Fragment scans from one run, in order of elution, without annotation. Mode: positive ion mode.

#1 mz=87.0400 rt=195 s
{56.965, 216}, {59.050, 450}, {60.081, 185}, {70.066, 1000}

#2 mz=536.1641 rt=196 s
{73.047, 141}, {148.821, 75}, {149.045, 287}, {167.055, 114}, {190.958, 67}, {281.050, 371}, {299.061, 1000}, {300.060, 83}, {344.977, 88}, {351.079, 66}

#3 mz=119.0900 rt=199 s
{57.070, 34}, {72.938, 186}, {78.998, 36}, {90.948, 163}, {91.055, 1000}, {97.008, 34}

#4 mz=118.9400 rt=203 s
{56.943, 74}, {72.938, 199}, {78.998, 53}, {90.948, 141}, {91.055, 1000}, {102.013, 32}, {118.943, 63}

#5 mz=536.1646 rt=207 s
{73.047, 89}, {149.045, 435}, {167.056, 340}, {225.044, 86}, {281.052, 444}, {299.060, 1000}, {344.975, 141}, {359.025, 95}, {455.736, 91}, {457.117, 84}

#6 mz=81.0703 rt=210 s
{79.055, 813}, {81.070, 1000}

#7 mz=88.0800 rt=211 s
{56.965, 41}, {61.029, 34}, {70.066, 81}, {72.045, 158}, {88.076, 1000}

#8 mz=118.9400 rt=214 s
{56.943, 95}, {72.938, 212}, {78.997, 64}, {90.948, 128}, {91.055, 1000}, {100.112, 30}, {101.060, 32}, {102.013, 39}

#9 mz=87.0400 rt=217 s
{56.966, 121}, {59.050, 268}, {70.066, 1000}

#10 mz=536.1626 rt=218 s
{73.047, 124}, {148.813, 102}, {149.045, 524}, {167.056, 135}, {281.052, 502}, {299.060, 1000}, {341.013, 92}, {344.978, 179}, {359.025, 145}, {490.546, 97}

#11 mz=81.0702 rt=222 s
{79.055, 733}, {81.070, 1000}

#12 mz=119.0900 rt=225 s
{56.943, 62}, {72.938, 167}, {78.998, 71}, {90.948, 155}, {91.054, 1000}, {102.013, 78}

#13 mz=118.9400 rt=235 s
{56.943, 80}, {72.938, 247}, {90.948, 228}, {91.055, 1000}, {118.943, 74}

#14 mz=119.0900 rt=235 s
{56.943, 75}, {57.070, 32}, {72.938, 175}, {78.998, 91}, {90.948, 126}, {91.055, 1000}, {92.058, 32}, {97.008, 39}, {102.013, 53}

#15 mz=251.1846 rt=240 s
{59.050, 410}, {98.984, 32}, {101.060, 41}, {120.057, 178}, {149.023, 1000}, {150.026, 38}, {163.075, 37}, {177.055, 38}, {194.941, 46}, {233.874, 31}

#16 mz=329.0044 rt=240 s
{75.026, 209}, {91.054, 293}, {93.037, 49}, {98.984, 1000}, {117.073, 32}, {149.023, 132}, {208.882, 31}, {236.877, 31}, {246.863, 38}, {264.873, 89}

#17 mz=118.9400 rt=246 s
{56.943, 54}, {72.938, 273}, {90.948, 158}, {91.055, 1000}, {118.943, 80}

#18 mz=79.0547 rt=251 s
{53.809, 86}, {59.622, 103}, {61.011, 225}, {63.927, 90}, {63.999, 1000}, {72.919, 129}, {79.055, 500}

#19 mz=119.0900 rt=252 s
{56.943, 87}, {72.938, 274}, {78.998, 37}, {90.948, 226}, {91.054, 1000}, {92.058, 31}, {102.013, 66}

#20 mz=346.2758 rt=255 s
{75.027, 1000}, {93.037, 313}, {98.984, 73}, {117.073, 217}, {141.949, 35}, {153.054, 81}, {185.080, 448}, {286.219, 307}, {304.229, 700}, {305.232, 44}

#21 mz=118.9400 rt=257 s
{56.943, 147}, {72.938, 280}, {90.025, 32}, {90.948, 244}, {91.055, 1000}, {102.013, 71}, {113.934, 37}, {118.943, 54}

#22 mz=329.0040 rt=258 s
{75.027, 155}, {91.055, 252}, {98.984, 1000}, {114.092, 37}, {149.023, 175}, {208.883, 35}, {264.872, 49}, {282.058, 34}

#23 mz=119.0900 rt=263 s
{56.943, 113}, {72.938, 289}, {78.998, 41}, {90.948, 219}, {91.054, 1000}, {102.013, 39}

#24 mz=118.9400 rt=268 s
{72.938, 113}, {78.998, 67}, {90.948, 99}, {91.055, 1000}

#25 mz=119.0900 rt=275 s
{56.943, 64}, {72.938, 132}, {78.997, 61}, {90.948, 153}, {91.055, 1000}, {92.058, 37}, {102.013, 79}

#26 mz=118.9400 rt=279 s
{56.943, 32}, {72.938, 160}, {78.998, 32}, {90.948, 123}, {91.054, 1000}, {92.058, 34}, {102.013, 61}, {118.943, 35}

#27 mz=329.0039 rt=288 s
{75.027, 201}, {91.055, 231}, {93.037, 97}, {98.984, 1000}, {149.023, 110}, {208.884, 109}, {236.877, 158}, {246.862, 88}, {264.872, 223}, {282.881, 61}

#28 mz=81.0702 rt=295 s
{69.951, 65}, {79.055, 740}, {81.070, 1000}

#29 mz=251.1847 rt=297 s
{59.050, 308}, {88.076, 33}, {98.984, 83}, {101.060, 45}, {120.057, 148}, {149.023, 1000}, {177.054, 39}, {194.941, 34}

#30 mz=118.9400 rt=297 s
{56.943, 56}, {72.938, 236}, {90.948, 179}, {91.055, 1000}, {102.013, 62}, {118.943, 75}

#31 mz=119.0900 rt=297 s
{56.943, 46}, {72.938, 131}, {78.997, 67}, {90.948, 107}, {91.054, 1000}, {102.013, 62}

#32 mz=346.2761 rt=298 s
{75.027, 1000}, {93.037, 329}, {98.984, 70}, {117.073, 280}, {153.054, 142}, {185.080, 444}, {230.211, 40}, {286.218, 419}, {304.229, 611}, {305.233, 54}

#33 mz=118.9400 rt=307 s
{72.938, 158}, {78.998, 32}, {90.948, 123}, {91.055, 1000}, {92.058, 60}, {118.943, 33}

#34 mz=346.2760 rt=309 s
{75.027, 1000}, {93.037, 380}, {98.985, 46}, {117.073, 199}, {153.054, 283}, {185.080, 515}, {230.212, 50}, {286.218, 345}, {304.229, 692}, {305.233, 73}

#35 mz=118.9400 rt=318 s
{56.943, 106}, {72.938, 185}, {78.997, 30}, {90.948, 167}, {91.055, 1000}, {102.013, 30}, {118.943, 40}

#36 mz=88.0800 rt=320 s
{70.065, 100}, {72.045, 131}, {88.076, 1000}

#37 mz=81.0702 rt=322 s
{79.055, 696}, {81.070, 1000}

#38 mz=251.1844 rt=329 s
{59.050, 341}, {98.984, 68}, {101.060, 38}, {120.057, 214}, {148.815, 44}, {149.023, 1000}, {152.046, 33}, {177.054, 61}, {194.941, 33}, {244.974, 37}

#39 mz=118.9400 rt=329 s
{56.943, 57}, {72.938, 173}, {78.998, 55}, {90.948, 117}, {91.055, 1000}, {100.112, 32}, {102.013, 36}, {118.943, 34}

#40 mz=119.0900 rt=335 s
{56.943, 98}, {72.938, 256}, {78.997, 74}, {90.948, 203}, {91.054, 1000}, {97.008, 40}, {102.013, 32}

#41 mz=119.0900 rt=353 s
{56.943, 31}, {72.938, 105}, {78.998, 34}, {90.948, 100}, {91.055, 1000}, {92.058, 57}, {102.013, 32}

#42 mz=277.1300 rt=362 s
{105.018, 48}, {114.091, 69}, {115.039, 166}, {129.018, 182}, {133.049, 92}, {139.003, 48}, {157.049, 1000}, {158.053, 42}

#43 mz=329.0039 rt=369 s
{63.934, 34}, {75.027, 139}, {91.055, 281}, {98.984, 1000}, {113.935, 30}, {114.091, 44}, {149.023, 180}, {226.892, 41}, {246.863, 33}, {264.873, 50}

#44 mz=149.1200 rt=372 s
{59.050, 129}, {73.065, 938}, {121.028, 1000}

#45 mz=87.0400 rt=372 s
{59.050, 200}, {60.081, 205}, {70.066, 1000}

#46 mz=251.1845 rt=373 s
{59.050, 343}, {73.065, 41}, {81.070, 41}, {98.984, 47}, {101.060, 65}, {120.057, 220}, {137.096, 41}, {149.023, 1000}, {150.026, 39}, {207.189, 37}

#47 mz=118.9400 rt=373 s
{72.938, 111}, {78.997, 32}, {90.948, 87}, {91.055, 1000}, {100.112, 34}, {102.013, 35}

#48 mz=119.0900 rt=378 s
{72.938, 173}, {78.998, 78}, {90.948, 109}, {91.055, 1000}, {92.058, 31}

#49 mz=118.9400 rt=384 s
{56.943, 39}, {72.938, 204}, {78.998, 33}, {90.948, 116}, {91.054, 1000}, {102.013, 37}, {118.943, 37}

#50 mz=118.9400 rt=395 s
{72.938, 196}, {90.948, 89}, {91.055, 1000}, {102.013, 36}, {118.943, 34}

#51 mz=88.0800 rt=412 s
{60.081, 41}, {61.029, 53}, {70.066, 191}, {72.045, 185}, {88.076, 1000}

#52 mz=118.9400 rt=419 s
{72.938, 97}, {77.023, 36}, {78.997, 33}, {90.948, 66}, {91.055, 1000}, {100.112, 39}, {102.013, 35}

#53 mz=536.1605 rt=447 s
{137.060, 527}, {138.063, 254}, {149.045, 141}, {167.070, 111}, {179.070, 114}, {195.101, 1000}, {271.096, 170}, {272.099, 199}, {281.052, 156}, {299.061, 268}

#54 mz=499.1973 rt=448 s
{137.059, 1000}, {153.018, 85}, {181.050, 73}, {209.163, 55}, {271.096, 513}, {322.249, 249}, {435.330, 502}, {436.340, 175}, {453.345, 373}, {454.346, 110}

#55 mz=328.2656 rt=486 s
{75.027, 539}, {93.037, 186}, {98.984, 952}, {114.092, 35}, {117.073, 64}, {137.060, 106}, {268.263, 1000}, {283.096, 32}, {304.231, 125}

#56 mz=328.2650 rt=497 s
{75.027, 896}, {93.037, 293}, {98.984, 1000}, {114.091, 42}, {117.073, 187}, {137.060, 101}, {211.076, 64}, {268.264, 104}, {286.219, 82}, {304.230, 178}

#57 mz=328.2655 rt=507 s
{75.027, 1000}, {93.037, 345}, {98.984, 673}, {117.073, 182}, {286.220, 80}, {304.229, 182}

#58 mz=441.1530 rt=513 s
{151.075, 311}, {303.102, 213}, {307.096, 198}, {319.096, 289}, {321.111, 284}, {322.117, 337}, {334.118, 281}, {337.105, 167}, {352.129, 1000}, {353.131, 179}

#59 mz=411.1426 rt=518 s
{121.065, 60}, {125.097, 60}, {227.083, 110}, {300.999, 1000}, {302.003, 116}, {319.009, 529}, {346.009, 62}, {347.004, 202}, {352.395, 62}, {365.015, 358}

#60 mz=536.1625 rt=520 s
{73.047, 128}, {149.044, 488}, {167.055, 138}, {281.051, 418}, {299.061, 1000}, {300.064, 111}, {344.974, 272}, {345.976, 86}, {359.028, 95}, {415.035, 102}

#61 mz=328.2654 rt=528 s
{75.027, 1000}, {93.037, 371}, {98.984, 305}, {117.073, 230}, {286.220, 110}, {304.229, 192}

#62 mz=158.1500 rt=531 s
{55.935, 23}, {90.025, 14}, {96.961, 20}, {100.927, 13}, {102.091, 255}, {113.939, 13}, {114.971, 19}, {117.960, 130}, {135.945, 21}, {158.153, 1000}

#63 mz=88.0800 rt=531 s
{60.081, 36}, {70.066, 208}, {72.045, 153}, {88.076, 1000}

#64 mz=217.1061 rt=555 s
{69.070, 547}, {83.050, 171}, {89.060, 105}, {95.086, 43}, {101.060, 107}, {111.044, 582}, {111.117, 311}, {155.070, 1000}, {173.080, 847}, {217.105, 784}

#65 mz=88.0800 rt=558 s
{57.959, 188}, {60.081, 232}, {70.066, 889}, {72.045, 1000}

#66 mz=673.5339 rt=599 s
{75.027, 1000}, {93.037, 317}, {117.073, 409}, {286.219, 142}, {304.229, 292}, {328.265, 144}

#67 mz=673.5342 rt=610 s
{75.026, 1000}, {93.037, 234}, {98.990, 34}, {117.073, 357}, {286.221, 74}, {304.229, 170}, {328.264, 71}, {646.449, 39}

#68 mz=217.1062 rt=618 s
{55.055, 47}, {69.070, 518}, {83.050, 83}, {89.060, 54}, {101.060, 62}, {111.044, 372}, {111.117, 293}, {155.070, 677}, {173.080, 793}, {217.105, 1000}

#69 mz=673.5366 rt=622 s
{75.027, 1000}, {93.037, 259}, {117.073, 410}, {286.219, 137}, {304.229, 243}, {328.265, 110}

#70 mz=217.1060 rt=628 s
{69.070, 342}, {83.050, 173}, {89.060, 53}, {101.060, 69}, {111.044, 330}, {111.117, 147}, {129.054, 56}, {155.070, 741}, {173.081, 663}, {217.105, 1000}

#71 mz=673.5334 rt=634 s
{75.027, 1000}, {93.037, 298}, {117.073, 401}, {286.218, 134}, {304.229, 220}, {328.266, 107}

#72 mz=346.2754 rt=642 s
{75.027, 1000}, {76.026, 30}, {93.037, 224}, {117.073, 175}, {230.211, 54}, {242.229, 48}, {286.219, 531}, {287.221, 83}, {304.229, 429}, {305.232, 67}

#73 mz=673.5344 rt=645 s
{75.027, 1000}, {93.037, 287}, {117.073, 413}, {286.219, 150}, {304.230, 242}, {328.265, 89}

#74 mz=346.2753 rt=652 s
{75.027, 1000}, {93.037, 270}, {117.073, 210}, {230.211, 44}, {242.229, 48}, {286.219, 444}, {287.221, 68}, {304.229, 534}, {305.232, 77}

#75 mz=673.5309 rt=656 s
{75.027, 1000}, {89.060, 31}, {93.037, 285}, {117.073, 355}, {286.219, 97}, {304.229, 231}, {328.264, 106}

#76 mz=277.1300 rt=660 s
{105.018, 35}, {115.039, 187}, {129.018, 205}, {133.049, 144}, {157.049, 1000}, {158.053, 38}, {239.883, 34}

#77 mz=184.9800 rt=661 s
{57.071, 50}, {69.045, 292}, {75.027, 303}, {93.037, 129}, {99.969, 46}, {107.086, 31}, {117.980, 83}, {143.063, 767}, {167.099, 1000}, {169.079, 73}

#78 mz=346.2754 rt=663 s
{75.027, 1000}, {93.037, 315}, {117.073, 220}, {230.211, 48}, {242.229, 50}, {286.219, 417}, {287.221, 56}, {304.229, 616}, {305.232, 97}

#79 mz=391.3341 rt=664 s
{71.086, 37}, {75.027, 301}, {93.037, 74}, {117.073, 83}, {149.023, 1000}, {186.222, 147}, {235.050, 42}, {286.220, 147}, {304.229, 176}, {387.193, 40}

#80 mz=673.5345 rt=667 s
{75.027, 1000}, {93.037, 269}, {117.073, 397}, {286.219, 190}, {304.229, 281}, {328.265, 117}, {360.238, 70}

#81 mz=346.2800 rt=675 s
{75.027, 1000}, {93.037, 325}, {117.073, 318}, {230.211, 51}, {286.219, 507}, {287.221, 65}, {304.229, 873}, {305.232, 112}

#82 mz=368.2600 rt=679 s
{55.932, 54}, {60.922, 57}, {67.088, 55}, {72.919, 70}, {186.220, 80}, {368.258, 1000}

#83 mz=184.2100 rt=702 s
{69.045, 267}, {75.027, 322}, {93.037, 125}, {143.063, 792}, {167.099, 1000}, {169.079, 93}

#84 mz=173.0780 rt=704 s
{87.021, 39}, {90.025, 43}, {98.896, 46}, {107.900, 44}, {109.101, 56}, {111.044, 63}, {128.889, 50}, {173.078, 1000}

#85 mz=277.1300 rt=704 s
{115.039, 140}, {129.018, 107}, {133.049, 121}, {157.049, 1000}

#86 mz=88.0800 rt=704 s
{60.081, 351}, {70.066, 1000}, {72.920, 518}, {78.882, 377}, {86.083, 474}

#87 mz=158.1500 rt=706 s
{61.998, 55}, {102.091, 307}, {158.154, 1000}

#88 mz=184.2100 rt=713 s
{69.045, 246}, {69.071, 34}, {75.027, 271}, {93.037, 122}, {143.063, 688}, {167.099, 1000}, {169.079, 73}

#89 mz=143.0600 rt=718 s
{69.045, 427}, {75.026, 186}, {90.021, 35}, {93.037, 50}, {115.852, 32}, {118.132, 28}, {122.884, 37}, {143.063, 1000}

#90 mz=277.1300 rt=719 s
{90.023, 66}, {113.915, 61}, {115.039, 101}, {128.109, 59}, {129.018, 114}, {157.049, 1000}, {186.818, 63}, {204.154, 65}, {204.220, 63}

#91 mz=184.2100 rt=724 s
{69.045, 274}, {69.070, 43}, {75.027, 324}, {83.086, 39}, {93.037, 105}, {143.063, 738}, {167.099, 1000}, {169.079, 88}

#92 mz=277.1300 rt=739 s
{115.039, 148}, {129.018, 191}, {133.050, 75}, {157.049, 1000}, {158.053, 41}

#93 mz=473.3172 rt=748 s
{82.949, 44}, {90.025, 48}, {114.091, 66}, {148.171, 63}, {305.126, 156}, {361.191, 1000}, {362.196, 120}

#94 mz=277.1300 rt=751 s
{114.091, 30}, {115.039, 170}, {129.018, 130}, {133.050, 55}, {157.049, 1000}, {261.711, 30}

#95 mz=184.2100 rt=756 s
{69.045, 242}, {75.027, 300}, {79.013, 38}, {93.037, 67}, {120.101, 31}, {143.063, 833}, {167.099, 1000}, {169.079, 45}

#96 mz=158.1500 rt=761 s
{72.920, 79}, {102.092, 125}, {158.154, 1000}

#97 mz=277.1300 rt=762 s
{105.019, 37}, {114.091, 37}, {114.863, 34}, {115.039, 148}, {129.018, 161}, {133.050, 40}, {157.049, 1000}, {158.054, 47}, {197.074, 36}

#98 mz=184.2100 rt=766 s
{69.045, 211}, {75.027, 287}, {93.037, 81}, {143.063, 649}, {167.100, 1000}, {169.079, 89}, {184.206, 92}

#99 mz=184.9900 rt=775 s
{57.070, 48}, {69.045, 289}, {75.027, 307}, {93.037, 113}, {143.063, 761}, {167.099, 1000}, {169.078, 106}

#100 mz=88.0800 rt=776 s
{70.066, 1000}, {72.045, 451}

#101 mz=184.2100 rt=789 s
{69.045, 257}, {75.027, 242}, {93.037, 98}, {143.063, 838}, {167.099, 1000}, {169.079, 98}

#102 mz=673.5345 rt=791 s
{75.027, 1000}, {93.037, 202}, {117.073, 570}, {141.855, 47}, {259.192, 47}, {286.219, 95}, {292.129, 46}, {304.229, 203}, {328.265, 81}, {337.200, 50}

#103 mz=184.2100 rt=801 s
{69.045, 246}, {75.027, 267}, {93.037, 129}, {143.063, 729}, {167.099, 1000}, {169.078, 93}

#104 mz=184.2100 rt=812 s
{69.045, 271}, {75.027, 312}, {93.037, 117}, {143.063, 833}, {167.100, 1000}, {169.079, 81}

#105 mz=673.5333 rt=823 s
{75.027, 1000}, {93.037, 323}, {117.073, 420}, {286.220, 62}, {304.231, 302}, {313.244, 30}, {325.683, 31}, {328.265, 106}

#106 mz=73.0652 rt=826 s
{62.691, 226}, {63.837, 206}, {63.845, 225}, {73.065, 1000}

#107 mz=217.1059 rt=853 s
{69.070, 233}, {89.060, 67}, {111.044, 294}, {111.117, 178}, {131.001, 122}, {135.926, 215}, {155.070, 446}, {173.080, 492}, {199.097, 60}, {217.105, 1000}

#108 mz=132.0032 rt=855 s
{78.999, 54}, {88.005, 1000}, {89.002, 407}, {97.010, 465}, {98.007, 222}, {98.961, 64}, {113.964, 60}, {115.964, 879}, {116.973, 46}, {117.959, 338}

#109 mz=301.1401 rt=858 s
{206.887, 1000}, {208.883, 327}, {218.868, 268}, {219.898, 295}, {224.897, 473}, {236.877, 832}, {237.908, 366}, {254.887, 366}, {255.881, 324}, {301.143, 128}

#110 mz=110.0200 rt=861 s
{72.938, 224}, {77.999, 55}, {87.004, 1000}, {88.005, 127}, {90.948, 73}, {96.010, 172}, {97.010, 85}

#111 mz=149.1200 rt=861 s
{59.050, 333}, {73.065, 992}, {89.940, 339}, {121.028, 1000}

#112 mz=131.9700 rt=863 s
{72.938, 1000}, {73.065, 69}, {88.005, 989}, {89.002, 384}, {90.948, 258}, {97.010, 491}, {98.007, 222}, {113.964, 793}, {115.964, 989}, {117.959, 368}

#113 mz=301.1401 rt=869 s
{206.887, 758}, {208.883, 325}, {218.866, 440}, {219.898, 95}, {224.898, 260}, {226.895, 167}, {236.877, 1000}, {237.908, 204}, {254.887, 362}, {301.142, 189}

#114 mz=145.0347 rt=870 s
{62.929, 57}, {78.997, 48}, {81.070, 51}, {85.946, 98}, {103.956, 289}, {104.009, 266}, {121.966, 184}, {122.019, 1000}, {126.956, 46}, {126.972, 207}

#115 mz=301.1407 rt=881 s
{206.887, 637}, {208.882, 478}, {218.867, 409}, {224.898, 298}, {226.894, 136}, {236.878, 1000}, {237.881, 101}, {237.908, 161}, {254.889, 430}, {301.140, 270}

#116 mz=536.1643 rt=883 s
{73.047, 261}, {149.045, 346}, {163.065, 64}, {167.055, 273}, {201.201, 68}, {281.051, 358}, {299.061, 1000}, {344.975, 113}, {359.028, 101}, {425.335, 81}

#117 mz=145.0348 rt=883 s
{78.997, 60}, {81.070, 60}, {85.946, 103}, {103.956, 229}, {104.009, 252}, {121.966, 167}, {122.019, 1000}, {126.956, 56}, {126.972, 218}

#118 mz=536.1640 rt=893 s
{73.047, 190}, {149.045, 458}, {155.934, 83}, {167.055, 151}, {189.930, 94}, {239.094, 78}, {251.900, 84}, {281.050, 660}, {291.681, 121}, {299.061, 1000}

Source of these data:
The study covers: Bacteria, Fungi
Mass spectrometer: Q Exactive Plus
Preparation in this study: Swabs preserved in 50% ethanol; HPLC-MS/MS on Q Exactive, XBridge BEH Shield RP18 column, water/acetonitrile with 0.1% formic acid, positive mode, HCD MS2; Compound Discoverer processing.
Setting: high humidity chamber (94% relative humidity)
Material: building material coupon swab
Title: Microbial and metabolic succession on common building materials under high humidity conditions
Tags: metabolomics, built environment
